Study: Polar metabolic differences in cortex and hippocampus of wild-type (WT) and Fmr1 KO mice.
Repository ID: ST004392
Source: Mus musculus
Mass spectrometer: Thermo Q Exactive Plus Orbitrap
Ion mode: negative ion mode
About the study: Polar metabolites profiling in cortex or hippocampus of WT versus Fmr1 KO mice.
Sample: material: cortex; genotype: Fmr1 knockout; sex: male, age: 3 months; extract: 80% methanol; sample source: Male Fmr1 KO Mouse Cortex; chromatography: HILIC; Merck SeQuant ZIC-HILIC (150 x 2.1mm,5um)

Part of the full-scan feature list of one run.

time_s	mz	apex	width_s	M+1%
635	81.044	3.4e4	26	-
635	501.042	8.1e4	12	17
636	471.066	3.5e5	15	16
636	149.008	7.6e4	17	-
636	118.997	5.7e4	19	-
636	148.051	5.1e4	17	-
636	100.039	4.0e4	29	-
637	549.098	6.7e4	13	21
638	209.030	1.7e5	26	-
638	214.996	8.1e4	19	-
638	398.955	6.7e4	16	-
638	311.056	5.1e4	20	-
638	136.051	4.5e4	15	-
638	118.950	4.3e4	45	-
638	414.977	3.5e4	15	-
638	348.105	3.4e4	19	-
638	152.926	3.4e4	19	-
638	304.079	1.4e5	17	-
638	341.109	3.4e4	48	-
639	354.008	1.7e5	19	-
639	132.029	1.5e5	12	-
639	234.913	8.0e4	25	-
639	113.034	6.0e4	42	-
639	318.989	6.0e4	16	-
639	312.891	4.0e4	17	-
639	252.924	3.4e4	31	-
640	457.051	6.6e4	9	23
641	121.028	3.0e5	15	-
641	519.053	2.4e5	13	15
641	125.023	1.5e5	10	-
641	190.035	6.7e4	16	-
641	338.066	4.7e4	15	-
641	374.986	7.8e4	18	10
642	518.085	1.9e5	16	-
642	427.005	9.3e4	15	14
642	281.004	6.5e4	17	-
642	355.009	5.8e4	16	-
642	613.035	5.6e4	13	-
642	89.020	4.0e4	9	-
642	337.000	1.8e5	15	-
642	472.964	3.3e4	17	-
644	175.998	2.0e5	22	-
644	273.038	1.3e5	19	-
644	187.024	9.9e4	28	-
644	567.068	6.6e4	19	-
644	566.106	4.4e4	20	-
644	871.176	3.8e4	15	49
644	306.568	4.5e4	16	-
645	111.007	2.5e5	9	-
645	165.040	2.2e5	22	-
645	505.062	7.3e4	15	25
645	352.021	7.1e4	22	-
645	99.044	3.7e4	17	-
647	272.089	1.3e5	23	14
647	80.964	6.8e4	7	-
647	134.035	5.3e4	6	-
647	313.004	5.0e4	18	-
647	615.145	5.0e4	18	-
647	474.059	4.5e4	15	-
647	126.055	3.2e4	25	-
647	635.125	4.0e4	22	31
648	244.952	3.1e5	15	-
648	226.942	2.4e5	29	-
648	87.007	1.7e5	13	-
648	306.067	1.6e5	19	-
648	148.963	1.3e5	15	-
648	709.121	7.2e4	25	-
648	211.001	7.1e4	26	-
648	731.105	7.0e4	17	-
648	218.012	6.1e4	15	-
648	334.958	5.4e4	13	-
648	143.034	5.1e4	23	-
648	334.089	3.6e4	19	-
648	248.060	3.5e4	23	-
648	655.110	5.2e4	23	-
648	338.049	4.6e4	20	-
650	667.065	1.9e5	24	37
650	322.930	1.1e5	16	-
650	308.978	1.1e5	27	-
650	156.935	1.0e5	15	-
650	649.100	5.8e4	21	-
650	304.061	7.1e4	19	-
650	246.062	4.2e4	16	-
651	168.980	1.4e5	17	-
651	338.005	7.1e4	24	-
651	206.030	5.7e4	15	-
651	167.978	3.7e4	20	-
651	611.186	5.7e4	17	-
652	325.071	1.4e5	16	-
652	687.107	1.1e5	20	24
652	634.131	1.0e5	20	-
652	80.964	7.4e4	6	-
652	89.020	4.2e4	9	-
652	670.063	3.6e4	26	-
653	333.028	4.3e4	19	-
654	589.079	9.5e4	18	26
654	83.024	8.9e4	4	-
654	329.028	7.6e4	16	-
654	134.035	5.1e4	4	-
654	92.024	5.1e4	6	-
654	157.051	3.6e4	13	-
655	121.028	2.9e5	9	-
655	229.046	2.4e5	30	-
655	85.028	1.9e5	10	-
655	259.013	8.6e4	20	-
655	328.044	5.3e4	22	-
655	302.065	5.0e4	16	11
655	204.998	4.0e4	32	-
655	420.092	3.6e4	16	-
655	198.954	3.3e4	42	-
656	247.057	3.1e5	29	-
656	306.006	1.9e5	19	11
657	87.007	3.3e5	6	-
657	324.919	8.5e4	16	-
657	208.028	5.1e4	19	-
657	554.123	4.9e4	16	24
657	110.999	3.6e4	39	-
657	117.054	3.5e4	25	-
657	293.534	6.9e4	16	22
658	168.990	4.7e4	13	-
658	173.117	4.1e4	85	-
659	276.021	3.5e4	18	-
660	88.987	1.2e5	19	-
660	190.932	4.0e4	10	-
661	129.091	2.1e5	156	-
661	561.978	9.9e4	13	-
661	404.044	6.8e4	20	-
661	191.104	5.9e4	9	-
661	441.985	5.0e4	20	-
661	371.974	4.2e4	29	-
661	189.131	4.1e4	65	-
661	220.504	3.9e4	12	-
661	127.050	3.6e4	15	-
661	164.115	3.2e4	9	-
661	519.995	7.3e4	17	21
661	442.042	4.4e4	13	-
663	294.993	3.8e5	29	-
663	107.035	3.5e5	6	-
663	85.028	3.5e5	4	-
663	191.010	2.9e5	13	-
663	109.039	2.4e5	6	-
663	123.044	2.1e5	309	-
663	132.056	1.8e5	6	-
663	463.999	1.7e5	16	14
663	83.024	1.5e5	6	-
663	372.971	1.4e5	30	-
663	91.029	1.1e5	6	-
663	180.521	9.7e4	22	-
663	191.006	8.7e4	13	-
663	136.051	7.3e4	4	-
663	108.019	6.9e4	6	-
663	339.992	6.5e4	24	38
663	163.061	6.3e4	7	-
663	191.036	3.8e4	6	-
663	237.099	3.4e4	22	-
663	482.961	2.6e5	17	11
664	463.986	1.2e5	19	25
664	174.936	7.4e4	29	-
664	885.043	6.4e4	16	-
664	191.004	6.0e4	12	-
664	360.971	4.5e4	17	-
664	111.003	3.3e4	13	-
664	293.997	1.1e5	28	-
664	282.084	3.9e4	19	-
666	130.997	8.2e4	23	-
666	80.964	7.6e4	9	-
666	194.936	4.9e4	23	-
666	135.044	3.4e4	9	-
667	130.086	3.5e5	84	8
667	143.107	3.3e5	32	-
667	147.029	2.2e5	30	-
667	90.970	2.0e5	35	-
667	113.012	4.4e4	23	-
668	621.038	7.0e4	22	-
668	539.984	5.9e4	13	-
668	230.999	5.1e4	15	-
668	111.011	4.5e4	14	-
668	199.097	3.3e4	31	-
668	152.926	3.3e4	17	-
670	74.992	8.7e4	52	-
670	126.988	7.9e4	17	-
670	357.998	5.8e4	20	-
670	167.503	5.5e4	19	-
670	206.163	4.4e4	51	-
670	344.039	4.3e4	30	-
670	256.050	4.2e4	4	-
670	213.143	3.4e4	38	-
670	188.100	3.3e4	17	-
670	293.045	5.1e4	24	-
671	194.927	1.0e5	16	-
671	98.955	9.8e4	20	-
671	217.016	5.7e4	23	-
673	80.964	7.7e4	7	-
673	154.998	7.1e4	23	-
673	118.941	6.8e4	22	-
673	163.062	6.4e4	13	-
673	191.035	6.3e4	6	-
673	194.027	6.0e4	20	-
673	359.058	5.0e4	12	20
673	310.979	3.9e4	25	-
